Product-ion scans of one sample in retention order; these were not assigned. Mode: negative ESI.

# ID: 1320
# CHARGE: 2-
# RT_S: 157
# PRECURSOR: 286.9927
#mass/charge	Relative intensity
286.992	100
266.984	19
218.717	9
246.998	6
216.989	5
236.996	5
226.994	4
60.571	3
218.986	3
59.024	3
305.001	2
296.863	2
73.039	2
138.796	2
114.705	2

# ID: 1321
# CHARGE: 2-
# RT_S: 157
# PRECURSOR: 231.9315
#mass/charge	Relative intensity
175.941	100
127.869	93
99.925	91
187.942	65
115.920	53
116.928	48
181.897	48
186.934	40
143.952	40
100.933	39
129.935	33
142.943	31
144.923	29
84.938	26
159.860	24
134.046	22
204.884	21
218.717	21
147.946	19
157.930	14
185.951	12
160.046	11

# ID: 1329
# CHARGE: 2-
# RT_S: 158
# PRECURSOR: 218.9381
#mass/charge	Relative intensity
174.989	100
160.842	69
129.866	44
198.981	44
199.001	38
178.992	32
170.987	28
190.992	23
202.887	22
127.869	22
175.037	19
184.876	19
201.834	19
161.856	18
128.870	16
201.879	15
60.619	15
172.884	14
158.892	14
132.990	14
154.992	14
159.860	13

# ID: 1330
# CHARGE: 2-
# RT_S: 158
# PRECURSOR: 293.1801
#mass/charge	Relative intensity
293.180	100
96.959	46
272.996	3
252.990	3
301.713	2

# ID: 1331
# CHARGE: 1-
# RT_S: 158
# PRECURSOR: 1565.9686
#mass/charge	Relative intensity
218.729	100
218.754	85
380.586	41
1035.786	41
401.438	35
369.431	35
1557.071	35
597.818	35
111.851	33

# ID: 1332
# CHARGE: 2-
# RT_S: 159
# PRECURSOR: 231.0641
#mass/charge	Relative intensity
231.064	100
184.950	58
159.042	43
167.068	25
140.960	14
156.954	14
175.941	12
211.000	11
127.869	11
99.925	10
190.993	10
187.941	9
187.073	8
181.897	8
186.934	8
115.920	6
147.061	6
116.928	6
60.919	6
100.932	5
143.952	5
210.981	5

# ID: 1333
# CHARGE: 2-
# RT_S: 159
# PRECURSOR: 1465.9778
#mass/charge	Relative intensity
708.939	100
405.777	36
475.021	31
143.963	30
135.854	28
132.052	28

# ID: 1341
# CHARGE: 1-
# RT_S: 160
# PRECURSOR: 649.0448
#mass/charge	Relative intensity
649.046	100
435.023	20
213.015	3
367.020	3
629.039	2
301.707	2
580.055	2
541.428	1
434.023	1
435.327	1
560.036	1
555.291	1
604.021	1
59.066	1

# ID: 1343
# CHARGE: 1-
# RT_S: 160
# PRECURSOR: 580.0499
#mass/charge	Relative intensity
580.050	100
367.036	8
560.042	2
491.044	2
559.036	2
125.031	1
89.035	1
187.919	1
52.965	1

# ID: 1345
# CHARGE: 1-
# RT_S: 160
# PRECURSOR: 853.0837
#mass/charge	Relative intensity
60.910	100
213.014	64
485.449	56
702.351	49
135.822	46

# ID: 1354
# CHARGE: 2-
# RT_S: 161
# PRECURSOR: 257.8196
#mass/charge	Relative intensity
221.842	100
219.845	47

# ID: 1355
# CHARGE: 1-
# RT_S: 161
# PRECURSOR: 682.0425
#mass/charge	Relative intensity
453.033	100
682.043	50
213.014	31
143.011	17
219.045	17
650.055	8
239.012	7
289.007	4
617.782	4
98.112	3
621.826	3

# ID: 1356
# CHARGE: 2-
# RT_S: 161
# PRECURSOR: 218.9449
#mass/charge	Relative intensity
215.080	100
174.990	67
160.842	55
201.835	46
129.867	36
199.000	31
178.992	21
170.987	20
198.982	19
201.880	18
175.037	17
202.887	15
190.991	13
166.866	12
128.870	11
60.919	11
184.876	11
132.990	11
127.869	10
161.856	9

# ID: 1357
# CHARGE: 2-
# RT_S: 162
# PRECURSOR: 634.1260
#mass/charge	Relative intensity
215.070	100
160.842	90
634.126	78
473.285	40
301.701	11
60.918	9
605.626	8
60.915	7
277.962	7
119.760	6
367.065	6
245.050	6
75.875	6
76.479	6
345.400	6
178.815	6
340.855	5
95.943	5
55.819	5
93.133	5
200.464	5

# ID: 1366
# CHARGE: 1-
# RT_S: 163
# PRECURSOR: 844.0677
#mass/charge	Relative intensity
215.574	100
215.548	38
60.793	21
60.790	16
621.576	11
306.760	11
146.358	11
135.635	11
264.595	11
73.015	10
101.671	9

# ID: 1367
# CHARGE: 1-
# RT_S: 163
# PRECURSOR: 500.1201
#mass/charge	Relative intensity
427.090	100
125.872	68
126.880	30
215.069	22
215.096	16
141.868	13
157.862	13
60.919	8
160.842	7
168.891	6
155.883	6
303.234	5
480.003	5
163.075	3

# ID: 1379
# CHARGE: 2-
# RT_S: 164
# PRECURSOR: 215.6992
#mass/charge	Relative intensity
125.872	100
157.863	27
126.880	8
170.870	3

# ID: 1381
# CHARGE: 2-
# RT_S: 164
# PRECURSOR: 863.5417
#mass/charge	Relative intensity
435.017	100
702.395	71
301.654	47
783.517	41
792.035	38
649.064	36

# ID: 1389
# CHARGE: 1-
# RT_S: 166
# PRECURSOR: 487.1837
#mass/charge	Relative intensity
259.107	100
73.040	81
487.184	67
215.821	32
173.057	12
85.040	8
348.325	4
310.666	4
312.146	3
160.840	3

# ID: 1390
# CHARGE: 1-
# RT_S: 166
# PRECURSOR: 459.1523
#mass/charge	Relative intensity
245.091	100
459.152	27
218.201	8
160.842	5

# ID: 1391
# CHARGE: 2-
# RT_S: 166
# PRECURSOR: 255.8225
#mass/charge	Relative intensity
219.846	100

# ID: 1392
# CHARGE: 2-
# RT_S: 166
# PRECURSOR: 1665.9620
#mass/charge	Relative intensity
301.724	100
712.357	94
712.167	83
301.624	79
529.340	75
1581.149	71
238.928	61
977.497	61
178.828	59
169.271	56

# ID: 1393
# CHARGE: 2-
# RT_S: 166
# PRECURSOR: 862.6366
#mass/charge	Relative intensity
213.014	100
60.912	79
275.286	41
435.024	39
553.818	38
702.148	37
217.085	33
592.307	32
212.451	30
507.664	30
86.784	30
320.957	29
66.943	28
65.254	27

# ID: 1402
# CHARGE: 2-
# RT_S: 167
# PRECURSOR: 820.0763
#mass/charge	Relative intensity
215.104	100
215.077	98
820.078	91
60.917	27
60.921	25
62.742	13
200.177	13
72.661	13
204.254	12
59.618	12
84.792	12

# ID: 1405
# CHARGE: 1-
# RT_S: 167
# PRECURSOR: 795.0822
#mass/charge	Relative intensity
795.083	100
702.089	42
60.911	42
600.545	27
60.914	26
467.884	25
105.961	24
792.495	23
119.929	22
380.727	22
649.969	21

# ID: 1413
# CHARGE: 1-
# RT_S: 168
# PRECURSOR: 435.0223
#mass/charge	Relative intensity
435.023	100
215.105	7
327.009	2
347.013	2
415.016	2
60.917	1
367.019	1
395.002	1

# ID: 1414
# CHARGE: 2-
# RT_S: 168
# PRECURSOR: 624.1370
#mass/charge	Relative intensity
215.114	100
215.140	92
163.076	48
60.908	31
588.157	21
158.846	20
324.994	19
311.986	17
244.959	16
60.905	15
125.872	14
170.837	14
256.320	13
103.919	12
63.450	12
492.347	12
361.091	11
277.455	11
165.992	11

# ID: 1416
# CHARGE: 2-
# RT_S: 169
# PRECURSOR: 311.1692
#mass/charge	Relative intensity
311.169	100
183.012	7
290.983	7
218.727	6
271.000	3
60.574	3
250.994	2
149.096	2
98.955	2
184.019	2
256.047	1
85.678	1
223.000	1
140.593	1
109.012	1
293.212	1
273.813	1
128.674	1
246.515	1
63.834	1
74.471	1
104.570	1

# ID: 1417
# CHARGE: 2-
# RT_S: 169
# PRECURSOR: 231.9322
#mass/charge	Relative intensity
175.941	100
99.925	100
127.869	91
115.920	65
187.942	59
181.897	58
186.934	51
143.951	50
116.928	45
142.943	40
100.933	38
129.936	38
218.710	38
159.859	28
144.923	28
84.938	28
204.884	24
134.046	20
147.946	19
160.046	17
185.951	17
128.877	15

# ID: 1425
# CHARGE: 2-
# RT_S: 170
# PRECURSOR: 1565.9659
#mass/charge	Relative intensity
217.546	100
333.889	15
234.874	15
581.972	14
187.008	14

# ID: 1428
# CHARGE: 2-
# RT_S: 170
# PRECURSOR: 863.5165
#mass/charge	Relative intensity
215.713	100
435.020	54
215.687	39
650.053	21
580.047	19

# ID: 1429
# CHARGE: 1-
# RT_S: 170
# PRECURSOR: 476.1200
#mass/charge	Relative intensity
403.091	100
279.234	64
125.872	54
126.880	26
157.862	12
141.867	12
168.891	10
155.883	6
196.038	5
78.958	4
279.269	4
160.841	3

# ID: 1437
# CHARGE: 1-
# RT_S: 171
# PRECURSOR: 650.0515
#mass/charge	Relative intensity
650.051	100
215.231	45
213.015	17
435.024	14
436.026	14
464.470	4
90.890	4
90.095	3
597.363	3
367.021	3
192.924	3

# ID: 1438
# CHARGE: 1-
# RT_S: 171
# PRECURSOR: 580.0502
#mass/charge	Relative intensity
580.050	100
215.142	11
367.035	8
560.043	2
491.049	2
559.034	1
60.898	1
301.709	1
275.171	1
245.789	1

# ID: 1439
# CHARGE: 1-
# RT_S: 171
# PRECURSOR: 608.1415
#mass/charge	Relative intensity
125.872	100
157.863	24
210.938	20
196.886	19
209.894	14
155.883	8
126.880	7
60.917	5
430.042	4

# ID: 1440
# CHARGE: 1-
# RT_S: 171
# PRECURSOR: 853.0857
#mass/charge	Relative intensity
853.092	100
281.152	18
123.999	17
358.884	16
300.712	15
121.008	15

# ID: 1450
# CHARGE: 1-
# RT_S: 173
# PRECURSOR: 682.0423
#mass/charge	Relative intensity
453.034	100
682.044	53
213.015	41
216.910	33
143.011	21
650.057	12
239.012	7
229.009	6
453.107	6
370.033	5
92.995	4
182.010	4
442.939	4
287.254	4

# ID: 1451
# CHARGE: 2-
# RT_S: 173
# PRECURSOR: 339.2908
#mass/charge	Relative intensity
339.291	100
183.012	60
215.685	11
184.019	9
198.036	5

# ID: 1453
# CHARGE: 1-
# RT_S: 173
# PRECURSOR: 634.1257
#mass/charge	Relative intensity
160.842	100
634.126	99
215.072	67
473.284	43
60.917	12
599.160	7
589.445	5
162.838	5
93.940	4
566.100	4
167.940	4
81.017	3

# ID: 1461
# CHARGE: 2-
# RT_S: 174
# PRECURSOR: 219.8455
#mass/charge	Relative intensity
219.845	100
160.841	3
215.080	3
202.887	2
129.867	2
201.834	1
184.876	1
201.879	1
161.857	1

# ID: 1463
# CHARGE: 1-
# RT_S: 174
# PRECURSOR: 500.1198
#mass/charge	Relative intensity
427.091	100
125.872	55
126.880	28
160.842	20
157.863	14
141.867	10
168.891	8
155.883	5
60.917	5
301.709	5
480.001	4

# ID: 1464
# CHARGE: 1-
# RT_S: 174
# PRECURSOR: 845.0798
#mass/charge	Relative intensity
845.075	100
218.179	72
218.151	71
460.063	26
619.467	23

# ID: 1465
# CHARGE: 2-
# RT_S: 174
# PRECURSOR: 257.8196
#mass/charge	Relative intensity
221.842	100
219.845	50
257.821	3

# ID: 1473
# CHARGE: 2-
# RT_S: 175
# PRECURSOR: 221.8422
#mass/charge	Relative intensity
221.842	100
162.839	5
203.832	1
176.837	1
204.883	1
154.992	1
203.876	1
219.846	1
161.893	1
200.997	1
202.887	1
177.034	1

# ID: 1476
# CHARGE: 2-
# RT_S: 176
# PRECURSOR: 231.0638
#mass/charge	Relative intensity
231.064	100
184.950	50
159.042	44
167.067	24
211.001	17
156.955	15
190.993	14
140.960	13
175.942	12
127.870	12
99.925	10
219.098	9
187.941	9
187.074	8
181.897	8
116.927	7
186.933	7
147.061	7
115.920	7
202.887	5
142.944	5
182.987	5

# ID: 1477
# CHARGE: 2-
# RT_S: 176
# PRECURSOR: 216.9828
#mass/charge	Relative intensity
127.869	100
172.992	48
145.026	27
159.860	25
219.085	11
133.045	8
197.004	8
128.877	8
125.873	8
126.873	6
181.898	6
68.995	6
176.996	5
189.018	4
166.993	4
61.987	4
170.887	4
172.868	4
156.895	4
80.916	4
188.998	3
60.562	3

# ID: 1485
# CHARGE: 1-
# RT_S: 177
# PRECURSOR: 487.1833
#mass/charge	Relative intensity
259.107	100
73.040	72
487.183	57
215.804	20
215.830	12
173.058	9
85.040	6
466.980	3

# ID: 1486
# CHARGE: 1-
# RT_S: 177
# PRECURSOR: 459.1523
#mass/charge	Relative intensity
245.091	100
459.152	27
160.842	7
218.188	4
218.214	3

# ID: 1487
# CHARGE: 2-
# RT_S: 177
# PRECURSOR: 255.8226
#mass/charge	Relative intensity
219.845	100

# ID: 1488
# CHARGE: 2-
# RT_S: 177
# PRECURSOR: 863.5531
#mass/charge	Relative intensity
215.444	100
213.014	43
215.417	40
60.816	36
476.585	14
435.021	13
288.707	13
127.653	13
296.440	12
181.253	12
367.021	11
82.977	11
518.786	11
140.036	11
576.482	11
108.141	11
69.715	11
163.742	10

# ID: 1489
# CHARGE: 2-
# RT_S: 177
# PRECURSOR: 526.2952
#mass/charge	Relative intensity
215.424	100
329.251	37
60.814	19
285.259	16
301.656	14
339.199	10
302.773	8
83.999	8
116.076	8
107.463	7
354.983	7
253.358	7
121.427	6
68.509	6

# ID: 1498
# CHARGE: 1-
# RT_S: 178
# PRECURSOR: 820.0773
#mass/charge	Relative intensity
820.072	100
219.034	49
360.033	15
158.812	15
470.986	15

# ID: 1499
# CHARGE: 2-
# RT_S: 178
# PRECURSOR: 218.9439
#mass/charge	Relative intensity
215.102	100
174.990	100
160.842	61
201.835	46
215.076	38
178.992	38
129.867	37
198.982	35
198.999	35
170.987	24
190.992	23
60.918	22
127.869	21
175.037	20
128.870	17
202.886	16
201.880	15
171.004	12
132.990	11
154.991	11

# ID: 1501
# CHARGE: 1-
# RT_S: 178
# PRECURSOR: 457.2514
#mass/charge	Relative intensity
457.252	100
215.810	22
189.129	7
160.841	5
376.984	4
396.990	3
416.997	3
436.996	3
237.867	2
253.058	2
402.754	2
357.000	2

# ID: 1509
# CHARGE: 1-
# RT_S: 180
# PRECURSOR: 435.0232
#mass/charge	Relative intensity
435.023	100
347.013	3
327.007	2
415.016	2
367.019	1
395.011	1
152.995	1
374.991	1
275.269	1
137.098	1
386.997	1

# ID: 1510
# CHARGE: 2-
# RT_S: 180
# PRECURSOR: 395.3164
#mass/charge	Relative intensity
395.315	100
215.262	41
377.307	17
307.001	10
215.288	9
60.855	9
339.289	8
374.991	6
354.996	6
289.192	6
96.959	6
286.993	5
334.995	5
326.996	5
353.306	5
314.991	4
335.296	4
181.170	4
279.773	4
367.323	4
116.978	3
62.553	3

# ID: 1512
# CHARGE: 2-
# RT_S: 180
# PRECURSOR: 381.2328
#mass/charge	Relative intensity
381.232	100
96.959	27
216.257	14
208.076	9
154.053	7
240.065	7
340.987	6
361.001	5
60.708	3
216.232	3
320.988	2
270.950	2
337.274	2
288.992	2
79.341	2
136.028	2

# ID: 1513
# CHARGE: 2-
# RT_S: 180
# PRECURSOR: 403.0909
#mass/charge	Relative intensity
403.090	100
126.880	70
216.240	26
125.872	26
189.102	8
362.987	5
157.863	5
60.705	5
342.980	5
160.841	4
60.708	3
210.777	3
93.732	3
72.346	2

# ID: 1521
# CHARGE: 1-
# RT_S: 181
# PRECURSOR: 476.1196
#mass/charge	Relative intensity
403.090	100
125.872	53
126.880	27
157.862	14
141.867	12
168.892	8
279.233	8
155.884	6

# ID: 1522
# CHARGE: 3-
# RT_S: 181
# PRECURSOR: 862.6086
#mass/charge	Relative intensity
219.132	100
435.023	30

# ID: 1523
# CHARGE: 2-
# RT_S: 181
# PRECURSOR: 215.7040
#mass/charge	Relative intensity
125.872	100
157.863	28
126.880	8
170.870	4
194.987	4
122.893	3

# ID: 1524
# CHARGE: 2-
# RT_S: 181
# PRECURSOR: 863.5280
#mass/charge	Relative intensity
219.121	100
435.019	86
367.014	51
213.013	36
291.716	31
158.847	28

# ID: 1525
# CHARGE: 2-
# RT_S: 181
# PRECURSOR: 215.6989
#mass/charge	Relative intensity
125.872	100
157.863	28
126.881	5
170.870	4
194.987	3
219.126	3

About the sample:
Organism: Danio rerio
Mass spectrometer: Thermo Q Exactive HF-X Orbitrap
Genotype: tango2 mutant
Material: muscle
Method: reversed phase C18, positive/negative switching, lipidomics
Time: 4 weeks
Sample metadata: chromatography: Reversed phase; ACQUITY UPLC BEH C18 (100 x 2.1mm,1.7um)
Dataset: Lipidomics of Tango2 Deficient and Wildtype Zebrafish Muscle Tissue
